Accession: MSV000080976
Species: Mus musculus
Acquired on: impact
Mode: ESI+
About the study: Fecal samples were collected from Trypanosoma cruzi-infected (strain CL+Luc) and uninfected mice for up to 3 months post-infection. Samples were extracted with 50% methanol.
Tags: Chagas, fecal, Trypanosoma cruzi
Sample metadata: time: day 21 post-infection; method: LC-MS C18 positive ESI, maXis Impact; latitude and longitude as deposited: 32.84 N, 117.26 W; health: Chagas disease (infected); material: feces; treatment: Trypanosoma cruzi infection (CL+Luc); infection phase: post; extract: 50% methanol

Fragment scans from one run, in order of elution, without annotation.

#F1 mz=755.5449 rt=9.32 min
| m/z | rel. int. |
|---|---|
| 117.0952 | 100 |
| 447.2948 | 91 |
| 505.3355 | 91 |
| 175.1366 | 87 |
| 563.3785 | 77 |
| 389.2533 | 74 |
| 621.4200 | 74 |
| 679.4626 | 57 |
| 737.5020 | 47 |
| 233.1786 | 46 |
| 186.1283 | 43 |
| 157.1256 | 41 |
| 157.1083 | 33 |
| 331.2122 | 33 |
| 99.0849 | 28 |
| 313.2016 | 26 |
| 115.0797 | 26 |
| 448.2977 | 25 |
| 622.4229 | 23 |
| 564.3831 | 22 |
| 506.3387 | 21 |
| 215.1501 | 19 |
| 752.1568 | 19 |
| 680.4666 | 18 |
| 291.2200 | 17 |
| 371.2432 | 17 |
| 503.3196 | 16 |
| 390.2571 | 16 |
| 751.8187 | 15 |
| 87.0486 | 15 |
| 108.0893 | 15 |
| 738.5066 | 14 |
| 561.3622 | 14 |
| 445.2798 | 12 |
| 752.4860 | 12 |
| 619.4055 | 11 |

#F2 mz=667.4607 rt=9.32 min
| m/z | rel. int. |
|---|---|
| 117.0956 | 100 |
| 175.1376 | 67 |
| 505.3337 | 62 |
| 563.3751 | 57 |
| 447.2955 | 51 |
| 133.0903 | 51 |
| 664.4379 | 50 |
| 664.1045 | 48 |
| 389.2511 | 47 |
| 621.4193 | 47 |
| 177.1170 | 41 |
| 87.0486 | 38 |
| 115.0789 | 35 |
| 157.1262 | 35 |
| 233.1766 | 32 |
| 393.2126 | 31 |
| 99.0842 | 31 |
| 664.7744 | 28 |
| 665.4360 | 28 |
| 625.3803 | 25 |
| 593.3849 | 24 |
| 331.2092 | 22 |
| 313.2030 | 22 |
| 451.2536 | 21 |
| 371.2447 | 21 |
| 549.3608 | 21 |
| 89.0649 | 19 |
| 166.0960 | 19 |
| 663.7646 | 19 |

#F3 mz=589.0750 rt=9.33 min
| m/z | rel. int. |
|---|---|
| 447.2944 | 100 |
| 389.2553 | 76 |
| 505.3357 | 62 |
| 586.0541 | 59 |
| 563.3746 | 54 |
| 117.0948 | 52 |
| 585.7174 | 46 |
| 449.2726 | 38 |
| 175.1352 | 37 |
| 391.2342 | 37 |
| 439.2845 | 34 |
| 468.3057 | 33 |
| 448.2933 | 31 |
| 313.2030 | 30 |
| 331.2119 | 30 |
| 565.3561 | 29 |
| 507.3206 | 26 |
| 333.1923 | 24 |
| 381.2386 | 23 |
| 586.3849 | 23 |
| 115.0790 | 23 |
| 157.1241 | 21 |
| 586.7219 | 21 |
| 133.0904 | 21 |
| 177.1179 | 20 |
| 410.7599 | 19 |

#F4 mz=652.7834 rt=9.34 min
| m/z | rel. int. |
|---|---|
| 117.0948 | 100 |
| 175.1361 | 78 |
| 649.4299 | 73 |
| 447.2906 | 71 |
| 649.7601 | 69 |
| 505.3319 | 59 |
| 133.0902 | 54 |
| 563.3765 | 49 |
| 389.2516 | 49 |
| 621.4155 | 47 |
| 99.0837 | 39 |
| 177.1136 | 39 |
| 650.0986 | 39 |
| 233.1761 | 38 |
| 639.3937 | 35 |
| 89.0638 | 33 |
| 313.1963 | 33 |
| 157.1266 | 32 |
| 650.4296 | 31 |
| 87.0477 | 29 |
| 476.3007 | 29 |
| 375.2372 | 28 |
| 115.0786 | 28 |
| 407.2254 | 25 |
| 477.3029 | 25 |
| 463.2932 | 23 |
| 637.4161 | 23 |
| 419.2643 | 23 |
| 581.3526 | 22 |

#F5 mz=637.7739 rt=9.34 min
| m/z | rel. int. |
|---|---|
| 634.7530 | 100 |
| 635.4199 | 85 |
| 635.0850 | 85 |
| 117.0954 | 73 |
| 635.6599 | 51 |
| 635.9121 | 42 |
| 505.3385 | 41 |
| 447.2948 | 35 |
| 389.2504 | 35 |
| 87.0484 | 35 |
| 133.0904 | 33 |
| 175.1379 | 33 |
| 635.7578 | 32 |
| 233.1761 | 31 |
| 593.3870 | 30 |
| 563.3820 | 29 |
| 157.1264 | 28 |
| 621.4214 | 27 |
| 419.2627 | 27 |
| 463.2897 | 25 |
| 477.3093 | 23 |
| 115.0804 | 22 |
| 449.2707 | 22 |
| 623.3961 | 21 |
| 89.0643 | 20 |
| 579.3713 | 19 |
| 177.1162 | 18 |

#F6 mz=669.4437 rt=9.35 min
| m/z | rel. int. |
|---|---|
| 669.4435 | 100 |
| 117.0949 | 18 |
| 447.2906 | 17 |
| 505.3328 | 14 |
| 389.2503 | 12 |
| 563.3768 | 11 |
| 621.4143 | 10 |
| 175.1358 | 10 |
| 393.2123 | 7 |
| 625.3787 | 6 |
| 313.2008 | 6 |
| 99.0839 | 6 |
| 371.2435 | 6 |
| 498.3098 | 6 |
| 157.1262 | 6 |
| 133.0902 | 6 |
| 667.4100 | 6 |
| 87.0485 | 5 |
| 233.1788 | 5 |
| 527.3294 | 5 |
| 186.1275 | 5 |
| 440.2678 | 5 |
| 89.0640 | 5 |
| 382.2239 | 4 |
| 564.3761 | 4 |
| 469.2904 | 4 |
| 667.7421 | 4 |
| 667.0753 | 4 |
| 331.2113 | 4 |
| 448.2964 | 4 |
| 177.1169 | 4 |
| 509.2934 | 4 |

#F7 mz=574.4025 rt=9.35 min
| m/z | rel. int. |
|---|---|
| 389.2565 | 100 |
| 447.2949 | 97 |
| 117.0938 | 74 |
| 505.3347 | 73 |
| 563.3754 | 57 |
| 331.2102 | 51 |
| 521.3277 | 41 |
| 405.2517 | 41 |
| 115.0794 | 32 |
| 463.2863 | 29 |
| 175.1354 | 29 |
| 504.3365 | 28 |
| 313.1986 | 28 |
| 233.1785 | 27 |
| 506.3376 | 27 |
| 87.0465 | 25 |
| 417.2652 | 23 |
| 571.7128 | 22 |
| 390.2539 | 21 |
| 133.0887 | 21 |
| 446.2886 | 20 |
| 191.1305 | 20 |
| 99.0844 | 19 |
| 409.2728 | 18 |
| 157.1247 | 18 |
| 475.3042 | 17 |
| 564.3838 | 17 |
| 571.3814 | 17 |

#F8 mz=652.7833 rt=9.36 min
| m/z | rel. int. |
|---|---|
| 117.0945 | 100 |
| 447.2928 | 79 |
| 563.3745 | 71 |
| 389.2519 | 66 |
| 621.4177 | 66 |
| 505.3325 | 65 |
| 175.1370 | 51 |
| 649.7611 | 50 |
| 99.0852 | 49 |
| 133.0893 | 49 |
| 649.4250 | 47 |
| 349.1853 | 44 |
| 115.0793 | 41 |
| 639.3911 | 34 |
| 177.1156 | 32 |
| 407.2267 | 32 |
| 87.0484 | 31 |
| 233.1775 | 30 |
| 89.0629 | 29 |
| 581.3555 | 29 |
| 650.0979 | 27 |
| 523.3063 | 27 |
| 371.2444 | 26 |
| 313.2021 | 24 |
| 433.2777 | 23 |
| 506.3303 | 22 |
| 622.4199 | 22 |
| 650.4326 | 21 |
| 419.2635 | 21 |
| 593.3898 | 21 |
| 448.2941 | 21 |

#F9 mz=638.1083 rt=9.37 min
| m/z | rel. int. |
|---|---|
| 117.0946 | 100 |
| 447.2964 | 83 |
| 635.4192 | 82 |
| 175.1357 | 75 |
| 389.2529 | 74 |
| 635.6624 | 71 |
| 634.7520 | 68 |
| 635.0897 | 67 |
| 133.0895 | 65 |
| 505.3351 | 63 |
| 635.9155 | 51 |
| 563.3756 | 45 |
| 433.2793 | 40 |
| 636.1674 | 37 |
| 157.1244 | 35 |
| 89.0639 | 34 |
| 87.0482 | 33 |
| 177.1157 | 30 |
| 621.4188 | 29 |
| 595.3644 | 29 |
| 233.1761 | 29 |
| 99.0845 | 29 |
| 331.2123 | 28 |
| 477.3026 | 27 |
| 607.4093 | 27 |
| 363.1991 | 26 |
| 491.3193 | 26 |
| 186.1290 | 26 |
| 108.0891 | 26 |
| 375.2384 | 25 |
| 507.3173 | 24 |

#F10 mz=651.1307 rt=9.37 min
| m/z | rel. int. |
|---|---|
| 649.4246 | 100 |
| 649.0909 | 91 |
| 648.7551 | 86 |
| 447.2888 | 84 |
| 117.0951 | 65 |
| 505.3315 | 65 |
| 389.2498 | 61 |
| 175.1371 | 52 |
| 563.3741 | 48 |
| 621.4160 | 43 |
| 133.0896 | 37 |
| 648.9410 | 31 |
| 648.6988 | 30 |
| 115.0792 | 29 |
| 639.3943 | 29 |
| 99.0840 | 29 |
| 233.1777 | 28 |
| 581.3534 | 27 |
| 349.1863 | 27 |
| 177.1168 | 25 |
| 465.2680 | 25 |
| 89.0647 | 24 |
| 371.2404 | 24 |
| 418.2577 | 24 |
| 313.2046 | 22 |
| 331.2080 | 21 |
| 157.1258 | 21 |
| 506.3378 | 20 |
| 648.4425 | 20 |
| 407.2271 | 20 |
| 523.3104 | 19 |
| 534.3453 | 19 |
| 448.2955 | 19 |

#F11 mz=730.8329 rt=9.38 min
| m/z | rel. int. |
|---|---|
| 728.4966 | 100 |
| 117.0945 | 81 |
| 729.0013 | 77 |
| 727.4766 | 62 |
| 175.1362 | 58 |
| 727.8089 | 49 |
| 133.0899 | 46 |
| 99.0844 | 39 |
| 157.1264 | 35 |
| 728.1470 | 32 |
| 233.1789 | 28 |
| 115.0795 | 27 |
| 727.1356 | 23 |
| 87.0481 | 22 |
| 177.1158 | 21 |
| 89.0633 | 20 |
| 727.9907 | 19 |
| 695.4548 | 19 |
| 491.3160 | 17 |
| 653.4081 | 16 |
| 711.4498 | 16 |
| 667.4291 | 16 |
| 697.4374 | 16 |
| 723.1214 | 15 |
| 725.4669 | 15 |
| 393.2112 | 15 |
| 505.3254 | 15 |
| 637.4098 | 15 |
| 463.2846 | 15 |
| 681.4387 | 15 |
| 449.2724 | 14 |
| 447.2921 | 14 |
| 579.3648 | 14 |
| 709.4690 | 14 |
| 377.2162 | 14 |
| 673.1247 | 14 |

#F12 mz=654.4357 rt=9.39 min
| m/z | rel. int. |
|---|---|
| 654.4362 | 100 |
| 447.2917 | 14 |
| 505.3331 | 14 |
| 389.2492 | 11 |
| 117.0956 | 10 |
| 563.3715 | 9 |
| 621.4161 | 8 |
| 175.1359 | 7 |
| 349.1859 | 6 |
| 639.3896 | 5 |
| 581.3511 | 5 |
| 476.3000 | 5 |
| 99.0840 | 5 |
| 652.7362 | 5 |
| 177.1148 | 5 |
| 622.4188 | 4 |
| 133.0894 | 4 |
| 186.1270 | 4 |
| 418.2576 | 4 |
| 233.1786 | 4 |
| 652.3981 | 4 |
| 407.2260 | 4 |
| 331.2105 | 4 |
| 313.1997 | 4 |
| 523.3146 | 4 |
| 157.1270 | 3 |
| 448.2972 | 3 |
| 371.2415 | 3 |
| 564.3746 | 3 |
| 115.0797 | 3 |
| 506.3324 | 3 |
| 534.3400 | 3 |
| 157.1084 | 3 |
| 465.2692 | 3 |

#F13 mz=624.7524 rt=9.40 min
| m/z | rel. int. |
|---|---|
| 624.7499 | 100 |
| 447.2957 | 9 |
| 117.0947 | 9 |
| 621.4167 | 6 |
| 389.2521 | 6 |
| 133.0896 | 6 |
| 505.3365 | 5 |
| 175.1365 | 5 |
| 563.3774 | 5 |
| 419.2635 | 5 |
| 622.4089 | 4 |
| 461.2961 | 4 |
| 375.2386 | 4 |
| 405.2460 | 4 |
| 433.2797 | 4 |
| 491.3161 | 4 |
| 377.2185 | 3 |
| 186.1286 | 3 |
| 435.2572 | 3 |
| 177.1163 | 3 |
| 157.1266 | 3 |
| 233.1778 | 3 |
| 579.3690 | 3 |
| 607.3979 | 3 |
| 535.3445 | 3 |

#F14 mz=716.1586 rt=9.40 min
| m/z | rel. int. |
|---|---|
| 117.0951 | 100 |
| 712.8021 | 83 |
| 175.1365 | 80 |
| 713.1370 | 77 |
| 133.0892 | 76 |
| 713.4675 | 57 |
| 233.1787 | 50 |
| 115.0798 | 49 |
| 89.0649 | 48 |
| 99.0839 | 46 |
| 712.4705 | 45 |
| 177.1159 | 44 |
| 157.1246 | 40 |
| 87.0495 | 37 |
| 681.4444 | 31 |
| 535.3439 | 31 |
| 505.3287 | 30 |
| 477.3071 | 29 |
| 371.2369 | 29 |
| 713.7817 | 29 |
| 683.4219 | 28 |
| 419.2654 | 28 |
| 521.3301 | 28 |
| 463.2929 | 28 |
| 377.2157 | 28 |
| 405.2481 | 27 |
| 621.4177 | 26 |
| 714.4553 | 25 |
| 637.4109 | 25 |
| 697.4379 | 24 |
| 711.4528 | 24 |
| 447.2973 | 24 |
| 449.2776 | 24 |
| 389.2513 | 23 |

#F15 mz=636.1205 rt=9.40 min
| m/z | rel. int. |
|---|---|
| 117.0947 | 100 |
| 447.2929 | 97 |
| 634.4147 | 95 |
| 389.2520 | 85 |
| 505.3357 | 81 |
| 175.1365 | 80 |
| 634.0777 | 72 |
| 621.4206 | 71 |
| 563.3746 | 58 |
| 133.0895 | 49 |
| 595.3658 | 48 |
| 331.2119 | 42 |
| 363.2002 | 40 |
| 305.1590 | 36 |
| 421.2414 | 36 |
| 157.1243 | 32 |
| 371.2444 | 32 |
| 537.3258 | 31 |
| 506.3423 | 30 |
| 396.2431 | 29 |
| 233.1772 | 29 |
| 541.3461 | 29 |
| 99.0853 | 28 |
| 313.2038 | 28 |
| 87.0483 | 27 |
| 512.3282 | 27 |
| 115.0782 | 26 |
| 157.1114 | 26 |
| 377.2191 | 25 |
| 479.2836 | 25 |

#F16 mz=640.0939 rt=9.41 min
| m/z | rel. int. |
|---|---|
| 640.0945 | 100 |
| 447.2954 | 17 |
| 389.2532 | 13 |
| 505.3349 | 12 |
| 117.0945 | 11 |
| 563.3783 | 11 |
| 637.6817 | 8 |
| 621.4169 | 8 |
| 637.4265 | 7 |
| 175.1363 | 6 |
| 331.2125 | 6 |
| 425.2639 | 6 |
| 363.2014 | 6 |
| 233.1777 | 6 |
| 637.9315 | 5 |
| 313.2004 | 5 |
| 371.2426 | 5 |
| 133.0903 | 5 |
| 595.3640 | 5 |
| 483.3052 | 5 |
| 396.2444 | 4 |
| 115.0797 | 4 |
| 87.0481 | 4 |
| 454.2838 | 4 |
| 409.2625 | 4 |
| 177.1167 | 4 |
| 537.3253 | 4 |
| 186.1278 | 4 |
| 541.3452 | 4 |
| 305.1580 | 4 |
| 367.2226 | 4 |
| 491.3224 | 4 |
| 380.2498 | 4 |
| 448.2959 | 4 |
| 157.1257 | 3 |

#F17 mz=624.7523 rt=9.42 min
| m/z | rel. int. |
|---|---|
| 624.7505 | 100 |
| 447.2939 | 12 |
| 389.2524 | 9 |
| 117.0947 | 9 |
| 505.3358 | 8 |
| 621.4197 | 8 |
| 563.3825 | 7 |
| 175.1370 | 6 |
| 133.0895 | 5 |
| 432.2737 | 5 |
| 461.2937 | 4 |
| 609.3840 | 4 |
| 551.3452 | 4 |
| 319.1755 | 4 |
| 377.2177 | 4 |
| 331.2115 | 3 |
| 403.2527 | 3 |
| 99.0838 | 3 |
| 313.2018 | 3 |
| 490.3153 | 3 |
| 493.2972 | 3 |
| 89.0649 | 3 |
| 519.3348 | 3 |
| 435.2573 | 3 |
| 157.1263 | 3 |
| 491.3178 | 3 |
| 87.0494 | 3 |
| 477.3038 | 3 |
| 405.2475 | 3 |

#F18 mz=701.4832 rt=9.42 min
| m/z | rel. int. |
|---|---|
| 698.4580 | 100 |
| 698.9564 | 58 |
| 699.4583 | 36 |
| 117.0951 | 29 |
| 698.1313 | 25 |
| 175.1362 | 23 |
| 698.7980 | 20 |
| 133.0903 | 18 |
| 157.1251 | 15 |
| 99.0847 | 14 |
| 699.9631 | 12 |
| 177.1170 | 12 |
| 505.3305 | 12 |
| 89.0639 | 12 |
| 389.2526 | 11 |
| 699.1232 | 10 |
| 233.1781 | 10 |
| 449.2755 | 9 |
| 87.0479 | 9 |
| 593.3886 | 8 |
| 184.0775 | 8 |
| 447.2949 | 8 |
| 579.3716 | 8 |
| 115.0796 | 8 |
| 405.2514 | 8 |
| 623.3989 | 8 |
| 695.4545 | 8 |
| 651.4288 | 8 |
| 507.3158 | 7 |
| 565.3572 | 7 |
| 667.4285 | 7 |
| 463.2863 | 7 |
| 425.2622 | 7 |
| 681.4486 | 7 |
| 535.3485 | 7 |
| 144.0821 | 7 |

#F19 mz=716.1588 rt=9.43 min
| m/z | rel. int. |
|---|---|
| 117.0949 | 100 |
| 712.8032 | 79 |
| 712.4633 | 59 |
| 175.1358 | 55 |
| 133.0900 | 54 |
| 713.1326 | 46 |
| 713.4647 | 45 |
| 505.3364 | 38 |
| 177.1157 | 37 |
| 447.2938 | 36 |
| 157.1263 | 35 |
| 563.3828 | 32 |
| 115.0796 | 32 |
| 99.0845 | 31 |
| 679.4608 | 31 |
| 233.1779 | 31 |
| 144.0815 | 28 |
| 621.4147 | 27 |
| 713.8016 | 26 |
| 389.2503 | 25 |
| 714.4474 | 24 |
| 607.4024 | 21 |
| 681.4445 | 21 |
| 87.0481 | 20 |
| 391.2316 | 20 |
| 89.0648 | 19 |
| 593.3832 | 19 |
| 313.2028 | 19 |
| 371.2419 | 19 |
| 375.2314 | 17 |
| 665.4385 | 17 |
| 535.3458 | 17 |
| 709.4767 | 17 |
| 433.2766 | 17 |
| 463.2858 | 17 |
| 166.0954 | 16 |

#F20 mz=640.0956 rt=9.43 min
| m/z | rel. int. |
|---|---|
| 640.0952 | 100 |
| 447.2959 | 18 |
| 389.2528 | 14 |
| 117.0947 | 12 |
| 563.3771 | 11 |
| 505.3353 | 11 |
| 175.1367 | 10 |
| 621.4189 | 10 |
| 637.4289 | 9 |
| 637.6803 | 8 |
| 425.2648 | 8 |
| 637.9326 | 8 |
| 331.2115 | 8 |
| 313.2030 | 7 |
| 133.0891 | 6 |
| 89.0641 | 6 |
| 454.2876 | 6 |
| 595.3641 | 6 |
| 512.3325 | 5 |
| 421.2392 | 5 |
| 454.7888 | 5 |
| 425.7663 | 5 |
| 233.1786 | 5 |
| 483.3037 | 5 |
| 380.2472 | 5 |
| 537.3259 | 5 |
| 396.2439 | 5 |
| 99.0844 | 5 |
| 173.1034 | 5 |
| 305.1587 | 4 |
| 564.3804 | 4 |
| 448.2974 | 4 |
| 115.0804 | 4 |
| 367.2234 | 4 |

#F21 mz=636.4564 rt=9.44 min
| m/z | rel. int. |
|---|---|
| 634.0819 | 100 |
| 634.4164 | 99 |
| 634.7508 | 70 |
| 447.2955 | 50 |
| 117.0943 | 40 |
| 389.2524 | 33 |
| 505.3352 | 29 |
| 175.1377 | 28 |
| 621.4176 | 21 |
| 563.3756 | 21 |
| 133.0903 | 18 |
| 537.3253 | 16 |
| 233.1790 | 16 |
| 363.2012 | 15 |
| 99.0849 | 15 |
| 595.3699 | 15 |
| 115.0786 | 15 |
| 313.2030 | 15 |
| 483.3059 | 13 |
| 331.2122 | 13 |
| 157.1273 | 13 |
| 305.1598 | 13 |
| 479.2843 | 13 |
| 89.0629 | 13 |
| 506.3401 | 12 |
| 371.2433 | 12 |
| 512.3281 | 12 |
| 610.4105 | 12 |
| 610.7469 | 12 |
| 421.2436 | 11 |
| 454.2875 | 11 |

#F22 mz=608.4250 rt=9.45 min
| m/z | rel. int. |
|---|---|
| 447.2962 | 100 |
| 389.2549 | 81 |
| 117.0957 | 76 |
| 505.3381 | 76 |
| 605.4031 | 50 |
| 449.2776 | 48 |
| 175.1371 | 48 |
| 563.3809 | 46 |
| 391.2353 | 39 |
| 331.2134 | 37 |
| 605.7349 | 36 |
| 233.1784 | 36 |
| 439.2800 | 34 |
| 157.1263 | 33 |
| 333.1953 | 32 |
| 491.3214 | 31 |
| 565.3560 | 30 |
| 99.0851 | 29 |
| 433.2826 | 28 |
| 89.0637 | 27 |
| 497.3228 | 27 |
| 87.0486 | 27 |
| 313.2032 | 27 |
| 405.2519 | 27 |
| 381.2387 | 26 |
| 371.2424 | 25 |
| 564.3819 | 25 |
| 390.2578 | 24 |
| 133.0901 | 23 |
| 375.2368 | 23 |
| 507.3185 | 22 |
| 115.0782 | 22 |

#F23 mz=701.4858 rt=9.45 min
| m/z | rel. int. |
|---|---|
| 698.4587 | 100 |
| 698.9584 | 51 |
| 117.0952 | 43 |
| 699.4600 | 35 |
| 133.0904 | 31 |
| 175.1374 | 31 |
| 698.1257 | 30 |
| 447.2943 | 25 |
| 233.1783 | 18 |
| 389.2531 | 18 |
| 115.0790 | 17 |
| 99.0842 | 17 |
| 177.1168 | 17 |
| 157.1269 | 16 |
| 505.3336 | 16 |
| 699.9621 | 15 |
| 698.7961 | 15 |
| 563.3788 | 15 |
| 87.0490 | 14 |
| 621.4216 | 14 |
| 679.4604 | 12 |
| 697.7904 | 12 |
| 593.3881 | 11 |
| 89.0647 | 11 |
| 549.3595 | 11 |
| 491.3218 | 10 |
| 699.1247 | 10 |
| 419.2647 | 9 |
| 393.2184 | 9 |
| 437.2384 | 9 |
| 435.2581 | 9 |
| 651.4266 | 9 |
| 665.4405 | 9 |
| 607.3982 | 8 |
| 697.4402 | 8 |

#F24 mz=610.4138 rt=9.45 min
| m/z | rel. int. |
|---|---|
| 610.4115 | 100 |
| 447.2969 | 10 |
| 389.2558 | 7 |
| 505.3400 | 6 |
| 117.0956 | 6 |
| 175.1364 | 5 |
| 563.3818 | 5 |
| 391.2327 | 4 |
| 449.2754 | 3 |
| 468.3017 | 3 |
| 439.2814 | 3 |
| 99.0851 | 3 |
| 331.2132 | 3 |
| 410.2616 | 3 |
| 133.0905 | 3 |
| 313.2028 | 3 |
| 565.3582 | 3 |
| 607.3990 | 3 |
| 157.1259 | 2 |
| 351.2291 | 2 |
| 186.1285 | 2 |
| 497.3248 | 2 |
| 507.3156 | 2 |
| 371.2463 | 2 |
| 333.1925 | 2 |
| 381.2391 | 2 |
| 89.0660 | 2 |
| 446.2889 | 2 |
| 87.0491 | 2 |
| 433.2791 | 2 |

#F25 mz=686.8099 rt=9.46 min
| m/z | rel. int. |
|---|---|
| 683.7896 | 100 |
| 683.4515 | 100 |
| 117.0955 | 82 |
| 685.2141 | 74 |
| 175.1373 | 66 |
| 684.1227 | 59 |
| 684.9671 | 52 |
| 133.0899 | 47 |
| 157.1260 | 40 |
| 684.4587 | 36 |
| 177.1173 | 35 |
| 99.0849 | 33 |
| 447.2964 | 33 |
| 115.0797 | 32 |
| 87.0490 | 32 |
| 389.2528 | 31 |
| 89.0640 | 28 |
| 405.2484 | 28 |
| 505.3345 | 28 |
| 637.4182 | 28 |
| 563.3792 | 27 |
| 233.1794 | 24 |
| 651.4334 | 24 |
| 419.2639 | 24 |
| 665.4532 | 23 |
| 679.4693 | 23 |
| 579.3735 | 22 |
| 607.4022 | 22 |
| 621.4161 | 21 |
| 475.3124 | 21 |
| 391.2317 | 21 |
| 463.2909 | 21 |

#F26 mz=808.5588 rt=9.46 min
| m/z | rel. int. |
|---|---|
| 808.5581 | 100 |
| 117.0955 | 7 |
| 175.1375 | 5 |
| 447.2961 | 5 |
| 549.3644 | 4 |
| 491.3233 | 4 |
| 505.3384 | 4 |
| 389.2545 | 4 |
| 723.4946 | 4 |
| 665.4481 | 4 |
| 563.3803 | 4 |
| 233.1793 | 4 |
| 607.4052 | 4 |
| 621.4229 | 4 |
| 433.2811 | 4 |
| 157.1266 | 4 |
| 781.5335 | 3 |
| 186.1283 | 3 |
| 679.4644 | 3 |
| 375.2369 | 3 |
| 99.0849 | 3 |
| 737.5049 | 2 |
| 115.0803 | 2 |
| 157.1070 | 2 |
| 331.2133 | 2 |
| 782.5334 | 2 |
| 795.5492 | 2 |
| 550.3668 | 2 |
| 87.0477 | 2 |
| 448.3020 | 2 |
| 215.1515 | 2 |
| 805.5279 | 2 |
| 313.2039 | 1 |
| 179.1212 | 1 |
| 666.4491 | 1 |
| 608.4105 | 1 |

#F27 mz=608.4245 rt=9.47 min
| m/z | rel. int. |
|---|---|
| 447.2969 | 100 |
| 389.2548 | 86 |
| 117.0958 | 73 |
| 505.3387 | 69 |
| 563.3782 | 59 |
| 605.4009 | 47 |
| 175.1372 | 47 |
| 507.3211 | 44 |
| 449.2755 | 44 |
| 313.2022 | 39 |
| 391.2331 | 34 |
| 565.3603 | 32 |
| 371.2444 | 31 |
| 333.1895 | 30 |
| 410.2613 | 29 |
| 448.3036 | 28 |
| 331.2113 | 28 |
| 439.2832 | 27 |
| 497.3232 | 27 |
| 491.3226 | 27 |
| 186.1287 | 26 |
| 605.0667 | 26 |
| 99.0849 | 25 |
| 115.0799 | 25 |
| 157.1261 | 25 |
| 468.3038 | 24 |
| 381.2411 | 24 |
| 177.1161 | 24 |
| 506.3412 | 24 |
| 351.2309 | 23 |
| 605.7339 | 23 |
| 380.2483 | 22 |
| 390.2601 | 22 |

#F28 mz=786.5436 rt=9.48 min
| m/z | rel. int. |
|---|---|
| 786.5450 | 100 |
| 447.2963 | 8 |
| 505.3380 | 7 |
| 563.3806 | 7 |
| 621.4205 | 6 |
| 389.2546 | 6 |
| 117.0954 | 5 |
| 679.4644 | 5 |
| 175.1371 | 5 |
| 737.5039 | 5 |
| 186.1288 | 4 |
| 157.1084 | 3 |
| 233.1788 | 3 |
| 331.2137 | 2 |
| 506.3419 | 2 |
| 157.1245 | 2 |
| 680.4683 | 2 |
| 622.4258 | 2 |
| 448.2992 | 2 |
| 564.3847 | 2 |
| 738.5076 | 2 |
| 313.2013 | 2 |
| 215.1496 | 2 |
| 99.0853 | 1 |
| 244.1716 | 1 |
| 764.5298 | 1 |
| 371.2456 | 1 |
| 390.2585 | 1 |
| 115.0796 | 1 |
| 503.3228 | 1 |
| 783.8759 | 1 |
| 273.1905 | 1 |
| 81.0363 | 1 |
| 561.3650 | 1 |
| 291.2213 | 1 |
| 764.8672 | 1 |

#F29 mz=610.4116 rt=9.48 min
| m/z | rel. int. |
|---|---|
| 610.4117 | 100 |
| 447.2948 | 10 |
| 389.2549 | 9 |
| 505.3375 | 7 |
| 117.0950 | 6 |
| 563.3785 | 6 |
| 439.2827 | 4 |
| 449.2760 | 4 |
| 391.2318 | 4 |
| 565.3598 | 3 |
| 175.1384 | 3 |
| 371.2447 | 3 |
| 468.3022 | 3 |
| 410.2586 | 3 |
| 186.1303 | 3 |
| 313.2015 | 3 |
| 506.3382 | 2 |
| 133.0909 | 2 |
| 507.3159 | 2 |
| 380.2472 | 2 |
| 381.2412 | 2 |
| 331.2101 | 2 |
| 497.3305 | 2 |
| 433.2807 | 2 |
| 448.3009 | 2 |
| 352.2203 | 2 |
| 409.2746 | 2 |
| 177.1158 | 2 |
| 233.1770 | 2 |
| 333.1925 | 2 |
| 445.2802 | 2 |

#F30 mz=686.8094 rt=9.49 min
| m/z | rel. int. |
|---|---|
| 683.4552 | 100 |
| 117.0955 | 89 |
| 685.2168 | 83 |
| 175.1377 | 81 |
| 684.9650 | 63 |
| 683.7861 | 59 |
| 505.3329 | 58 |
| 447.2929 | 57 |
| 389.2539 | 52 |
| 99.0853 | 51 |
| 157.1268 | 51 |
| 563.3749 | 48 |
| 115.0799 | 48 |
| 233.1794 | 47 |
| 133.0905 | 45 |
| 621.4203 | 41 |
| 177.1167 | 39 |
| 625.3835 | 36 |
| 89.0649 | 35 |
| 684.1252 | 34 |
| 681.4406 | 33 |
| 683.1161 | 33 |
| 679.4550 | 30 |
| 419.2647 | 29 |
| 87.0489 | 29 |
| 375.2363 | 26 |
| 331.2122 | 25 |
| 371.2419 | 25 |
| 393.2121 | 25 |
| 144.0812 | 24 |
| 684.4496 | 24 |
| 433.2808 | 24 |
| 535.3483 | 22 |

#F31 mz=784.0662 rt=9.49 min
| m/z | rel. int. |
|---|---|
| 781.1855 | 100 |
| 780.8533 | 77 |
| 505.3376 | 72 |
| 781.5201 | 72 |
| 447.2960 | 71 |
| 563.3806 | 61 |
| 117.0954 | 60 |
| 621.4218 | 60 |
| 389.2543 | 57 |
| 175.1371 | 56 |
| 679.4625 | 49 |
| 233.1790 | 39 |
| 186.1286 | 38 |
| 781.8557 | 36 |
| 737.5047 | 36 |
| 157.1267 | 34 |
| 157.1082 | 27 |
| 622.4250 | 23 |
| 564.3821 | 22 |
| 331.2130 | 19 |
| 782.1895 | 19 |
| 215.1507 | 19 |
| 680.4673 | 18 |
| 506.3390 | 18 |
| 99.0847 | 18 |
| 448.2994 | 18 |
| 313.2026 | 18 |
| 115.0799 | 17 |
| 738.5071 | 16 |
| 371.2447 | 14 |
| 390.2588 | 13 |
| 503.3217 | 12 |
| 244.1710 | 11 |
| 273.1919 | 10 |
| 291.2210 | 10 |
| 764.5306 | 10 |

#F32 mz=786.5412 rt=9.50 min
| m/z | rel. int. |
|---|---|
| 786.5421 | 100 |
| 447.2942 | 8 |
| 505.3361 | 8 |
| 563.3776 | 7 |
| 621.4187 | 6 |
| 389.2524 | 6 |
| 117.0951 | 5 |
| 679.4610 | 5 |
| 175.1364 | 4 |
| 737.5030 | 4 |
| 186.1278 | 4 |
| 157.1075 | 3 |
| 331.2125 | 3 |
| 564.3832 | 2 |
| 622.4242 | 2 |
| 233.1785 | 2 |
| 448.2980 | 2 |
| 157.1259 | 2 |
| 680.4623 | 2 |
| 506.3413 | 2 |
| 313.2024 | 2 |
| 99.0848 | 2 |
| 738.5060 | 2 |
| 215.1484 | 2 |
| 371.2417 | 1 |
| 115.0791 | 1 |
| 390.2572 | 1 |
| 244.1691 | 1 |
| 503.3203 | 1 |
| 619.4062 | 1 |
| 273.1887 | 1 |
| 429.2839 | 1 |
| 445.2794 | 1 |
| 561.3620 | 1 |
| 783.5407 | 1 |
| 783.8731 | 1 |

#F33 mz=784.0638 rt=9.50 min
| m/z | rel. int. |
|---|---|
| 447.2944 | 100 |
| 781.1843 | 99 |
| 780.8487 | 93 |
| 505.3351 | 92 |
| 781.5175 | 90 |
| 563.3773 | 88 |
| 117.0948 | 82 |
| 175.1366 | 79 |
| 621.4193 | 75 |
| 389.2525 | 73 |
| 679.4609 | 71 |
| 233.1780 | 51 |
| 737.5008 | 48 |
| 186.1280 | 43 |
| 157.1256 | 39 |
| 781.8503 | 38 |
| 157.1078 | 38 |
| 331.2124 | 31 |
| 99.0848 | 31 |
| 115.0795 | 26 |
| 506.3401 | 26 |
| 564.3819 | 26 |
| 313.2021 | 25 |
| 622.4241 | 25 |
| 680.4612 | 23 |
| 448.2974 | 22 |
| 215.1489 | 22 |
| 390.2550 | 18 |
| 738.5048 | 17 |
| 782.1830 | 16 |
| 371.2419 | 16 |
| 244.1694 | 15 |
| 291.2192 | 14 |
| 619.4026 | 14 |
| 503.3192 | 14 |
| 87.0484 | 13 |

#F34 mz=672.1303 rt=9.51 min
| m/z | rel. int. |
|---|---|
| 669.4404 | 100 |
| 117.0947 | 97 |
| 669.1089 | 97 |
| 668.7743 | 82 |
| 175.1368 | 80 |
| 447.2919 | 69 |
| 563.3715 | 64 |
| 133.0887 | 64 |
| 505.3334 | 63 |
| 389.2519 | 58 |
| 621.4167 | 53 |
| 177.1156 | 52 |
| 99.0846 | 49 |
| 157.1253 | 45 |
| 651.4291 | 42 |
| 233.1787 | 41 |
| 669.7745 | 39 |
| 89.0646 | 39 |
| 433.2773 | 36 |
| 639.3957 | 36 |
| 669.9346 | 34 |
| 87.0486 | 33 |
| 607.4030 | 33 |
| 491.3204 | 32 |
| 593.3867 | 32 |
| 581.3497 | 32 |
| 349.1871 | 32 |
| 668.4375 | 32 |
| 115.0799 | 31 |
| 670.4465 | 30 |
| 595.3654 | 29 |
| 419.2621 | 29 |

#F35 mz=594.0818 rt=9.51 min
| m/z | rel. int. |
|---|---|
| 447.2950 | 100 |
| 389.2517 | 89 |
| 505.3341 | 73 |
| 117.0947 | 63 |
| 563.3774 | 63 |
| 405.2468 | 53 |
| 175.1376 | 48 |
| 313.2021 | 43 |
| 463.2917 | 41 |
| 579.3752 | 40 |
| 521.3279 | 39 |
| 591.3906 | 37 |
| 448.2977 | 36 |
| 591.6342 | 36 |
| 446.2868 | 35 |
| 331.2124 | 34 |
| 371.2414 | 33 |
| 347.2077 | 31 |
| 388.2468 | 30 |
| 133.0899 | 28 |
| 233.1769 | 25 |
| 591.0564 | 25 |
| 591.8860 | 22 |
| 446.7890 | 21 |
| 380.2498 | 21 |
| 438.2901 | 21 |
| 417.7725 | 20 |

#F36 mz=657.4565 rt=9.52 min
| m/z | rel. int. |
|---|---|
| 654.4361 | 100 |
| 654.1014 | 65 |
| 654.7687 | 57 |
| 117.0946 | 52 |
| 175.1369 | 42 |
| 655.1063 | 38 |
| 133.0891 | 34 |
| 447.2932 | 33 |
| 157.1269 | 30 |
| 115.0796 | 27 |
| 389.2541 | 26 |
| 99.0850 | 25 |
| 535.3472 | 24 |
| 477.3017 | 23 |
| 505.3329 | 23 |
| 419.2612 | 23 |
| 89.0636 | 22 |
| 233.1777 | 22 |
| 651.4288 | 22 |
| 637.4133 | 20 |
| 521.3317 | 20 |
| 463.2906 | 19 |
| 579.3743 | 19 |
| 621.4196 | 19 |
| 446.2852 | 19 |
| 623.3989 | 19 |
| 449.2719 | 18 |
| 361.2225 | 18 |
| 313.2003 | 18 |
| 87.0491 | 17 |
| 405.2449 | 17 |
| 563.3741 | 16 |
| 551.3392 | 16 |

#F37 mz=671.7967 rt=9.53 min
| m/z | rel. int. |
|---|---|
| 117.0949 | 100 |
| 668.7715 | 96 |
| 447.2923 | 88 |
| 505.3333 | 69 |
| 668.4349 | 69 |
| 175.1359 | 69 |
| 389.2506 | 65 |
| 669.4427 | 64 |
| 669.1093 | 59 |
| 563.3726 | 54 |
| 621.4177 | 53 |
| 115.0797 | 47 |
| 133.0896 | 47 |
| 99.0845 | 45 |
| 157.1272 | 42 |
| 349.1855 | 40 |
| 639.3896 | 37 |
| 87.0482 | 36 |
| 89.0640 | 35 |
| 233.1780 | 34 |
| 669.9302 | 29 |
| 433.2774 | 29 |
| 177.1156 | 28 |
| 407.2268 | 28 |
| 418.2552 | 27 |
| 313.2016 | 26 |
| 665.4456 | 25 |
| 549.3613 | 25 |
| 523.3101 | 25 |
| 331.2116 | 24 |
| 465.2685 | 24 |
| 581.3506 | 23 |
| 477.3035 | 23 |

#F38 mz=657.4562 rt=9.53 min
| m/z | rel. int. |
|---|---|
| 117.0952 | 100 |
| 654.4362 | 84 |
| 654.0997 | 69 |
| 175.1372 | 62 |
| 654.7703 | 58 |
| 447.2944 | 57 |
| 389.2534 | 49 |
| 133.0901 | 48 |
| 505.3361 | 42 |
| 419.2641 | 37 |
| 157.1265 | 36 |
| 655.0993 | 35 |
| 563.3765 | 34 |
| 99.0842 | 34 |
| 391.2310 | 33 |
| 115.0795 | 33 |
| 233.1775 | 32 |
| 89.0642 | 32 |
| 593.3899 | 31 |
| 621.4176 | 30 |
| 637.4104 | 29 |
| 535.3467 | 28 |
| 463.2864 | 28 |
| 477.3015 | 27 |
| 433.2776 | 27 |
| 651.4302 | 26 |
| 653.4075 | 26 |
| 375.2354 | 25 |
| 623.3972 | 24 |
| 579.3730 | 24 |
| 177.1173 | 24 |
| 449.2773 | 23 |
| 87.0488 | 23 |

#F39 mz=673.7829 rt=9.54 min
| m/z | rel. int. |
|---|---|
| 673.7826 | 100 |
| 505.3324 | 10 |
| 447.2923 | 9 |
| 621.4172 | 7 |
| 563.3726 | 7 |
| 117.0948 | 7 |
| 389.2492 | 6 |
| 175.1364 | 5 |
| 133.0897 | 5 |
| 349.1844 | 4 |
| 639.3954 | 4 |
| 476.2969 | 3 |
| 157.1256 | 3 |
| 99.0846 | 3 |
| 418.2552 | 3 |
| 177.1165 | 3 |
| 233.1785 | 3 |
| 433.2783 | 3 |
| 313.1980 | 3 |
| 564.3790 | 3 |
| 407.2269 | 3 |
| 534.3372 | 3 |
| 371.2422 | 3 |
| 115.0798 | 3 |
| 651.4294 | 3 |
| 607.4002 | 2 |
| 87.0486 | 2 |
| 157.1070 | 2 |
| 186.1270 | 2 |
| 665.4450 | 2 |
| 331.2080 | 2 |
| 409.2689 | 2 |

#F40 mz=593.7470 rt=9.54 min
| m/z | rel. int. |
|---|---|
| 447.2913 | 100 |
| 389.2529 | 92 |
| 505.3344 | 76 |
| 563.3788 | 55 |
| 117.0948 | 54 |
| 405.2458 | 42 |
| 579.3715 | 39 |
| 175.1358 | 37 |
| 446.2891 | 35 |
| 463.2852 | 35 |
| 521.3292 | 35 |
| 347.2043 | 32 |
| 591.6393 | 31 |
| 331.2078 | 31 |
| 157.1267 | 30 |
| 591.3849 | 29 |
| 313.2008 | 28 |
| 371.2422 | 27 |
| 417.2656 | 25 |
| 133.0905 | 25 |
| 475.3131 | 24 |
| 503.3204 | 23 |
| 233.1778 | 22 |
| 191.1305 | 22 |
| 591.8847 | 21 |
| 504.3282 | 21 |
| 186.1269 | 20 |
| 142.9418 | 20 |
| 417.7676 | 20 |
| 477.3044 | 20 |
| 445.2776 | 19 |
| 157.1079 | 19 |
